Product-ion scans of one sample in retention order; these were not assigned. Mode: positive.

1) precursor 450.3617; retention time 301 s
433.344,20
433.327,45
415.363,8
415.346,27
409.368,23
397.342,19
151.078,18
149.018,5
88.113,5
60.082,10
60.062,7
59.062,100

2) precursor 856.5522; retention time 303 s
856.564,100
824.580,3
798.591,3
798.561,12
797.492,1
796.504,35
796.454,3
780.560,2
780.535,1
698.569,2
698.522,1
697.517,12
693.416,1
638.438,2
184.069,4
59.066,1

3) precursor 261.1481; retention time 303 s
219.041,11
159.999,38
139.998,27
98.975,100

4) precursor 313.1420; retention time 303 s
271.945,2
239.062,9
205.084,43
149.023,100
91.056,97
65.043,5

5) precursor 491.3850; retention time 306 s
101.105,13
100.108,13
59.063,100

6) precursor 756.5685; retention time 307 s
698.557,58
698.541,60
698.518,100
697.528,54
639.462,65
545.526,18
515.472,21
515.452,13
514.455,35
184.072,37
175.145,2
149.129,2

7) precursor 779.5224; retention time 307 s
779.533,100
748.487,1
719.287,2
719.271,2
697.523,55
638.456,19
514.462,6
474.465,1
184.076,2
184.070,3

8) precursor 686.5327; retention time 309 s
686.533,40
675.550,32
638.436,13
545.460,3
514.473,7
474.462,6
391.286,100
279.158,37
261.131,2
205.096,3
205.090,10
184.082,4
184.069,4
167.037,10
149.024,34
113.132,3

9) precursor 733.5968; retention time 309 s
733.591,52
675.543,100
455.316,6
414.301,2
301.135,3
184.072,17

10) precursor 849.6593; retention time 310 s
849.657,100
832.583,7
831.585,5
831.549,3
790.553,6
790.508,13
790.489,3
790.473,4
789.521,4
675.543,92
666.542,4
666.518,2
666.493,5
413.272,2
210.115,4
184.072,24

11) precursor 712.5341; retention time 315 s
712.525,100
701.606,5
701.559,77
701.503,6
700.480,5
695.504,3
664.485,9
664.451,12
540.478,22
518.497,6
281.248,2
280.257,2
184.073,26
59.065,2

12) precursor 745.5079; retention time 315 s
745.507,33
713.491,100
689.397,13
664.501,3
664.464,4
642.440,3
642.413,6
633.358,3
633.341,6
540.493,2
220.177,11
219.176,23
184.075,5

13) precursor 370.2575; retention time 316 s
370.260,100
361.260,38
353.347,12
262.262,28
239.146,3
222.027,7
162.950,10
162.942,8

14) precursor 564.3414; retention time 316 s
564.341,100
346.177,32
260.166,28
219.176,38
203.153,5
203.136,7

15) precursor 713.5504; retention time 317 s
713.549,100
703.561,13
702.557,17
701.585,5
701.553,7
696.598,2
696.516,2
683.521,2
666.456,7
665.471,9
664.478,2
654.425,4
541.498,3
540.476,4
186.073,3
185.077,3
184.094,3
184.073,27

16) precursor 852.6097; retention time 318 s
852.606,100
835.560,1
835.531,5
834.600,49
575.502,35
184.073,13

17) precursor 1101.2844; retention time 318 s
1101.294,100
823.498,6
822.506,7
775.496,2
725.575,2
725.548,17
724.547,18
723.571,10
723.556,2
723.536,17
664.484,8
664.456,2
540.470,7

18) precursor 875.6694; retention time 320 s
875.667,100
816.533,2
816.504,4
816.471,2
701.557,66
184.070,19

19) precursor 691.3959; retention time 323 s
691.403,100
413.267,44
301.142,14
186.076,1
185.075,3
184.073,10

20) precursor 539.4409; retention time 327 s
539.445,100
59.064,17

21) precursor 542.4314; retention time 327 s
542.433,100
507.342,11
495.290,2
253.025,1
225.005,4
196.964,2
165.091,4
114.065,24

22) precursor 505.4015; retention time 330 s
505.407,100
59.068,9
59.061,19

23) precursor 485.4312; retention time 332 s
485.432,100
450.421,11
59.063,18

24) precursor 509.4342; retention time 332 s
509.441,61
491.387,30
451.383,100
119.030,22
118.126,7
59.068,31
59.062,28

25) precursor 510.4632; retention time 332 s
469.315,27
452.389,13
59.064,100

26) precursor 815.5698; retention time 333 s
815.569,100
798.567,6
797.608,2
778.537,4
757.563,4
757.535,16
756.576,4
756.554,7
730.555,4
730.513,3
632.459,4
233.189,12
219.175,28
186.077,1
185.078,1
184.074,9

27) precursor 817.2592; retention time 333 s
817.259,100
800.531,27
800.505,4
776.534,9
730.581,7
730.531,74
688.388,7
632.356,18
632.326,6
491.288,6
470.234,9
233.189,3
221.180,5
219.174,27
185.073,2
184.078,6
179.104,6
59.062,3

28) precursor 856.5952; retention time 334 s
856.588,100
838.638,4
838.608,8
798.588,6
798.566,9
798.522,2
797.528,5
755.552,5
730.549,7
730.519,1
711.468,1
673.548,1
671.462,2
633.444,1
184.090,1
184.076,3
184.065,2
59.063,1

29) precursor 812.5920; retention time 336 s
812.595,59
794.609,16
754.538,100
752.510,3
184.072,13

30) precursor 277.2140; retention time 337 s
236.201,6
235.211,6
235.170,100
179.107,11
123.044,3
57.069,2

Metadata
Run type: pooled QC
Data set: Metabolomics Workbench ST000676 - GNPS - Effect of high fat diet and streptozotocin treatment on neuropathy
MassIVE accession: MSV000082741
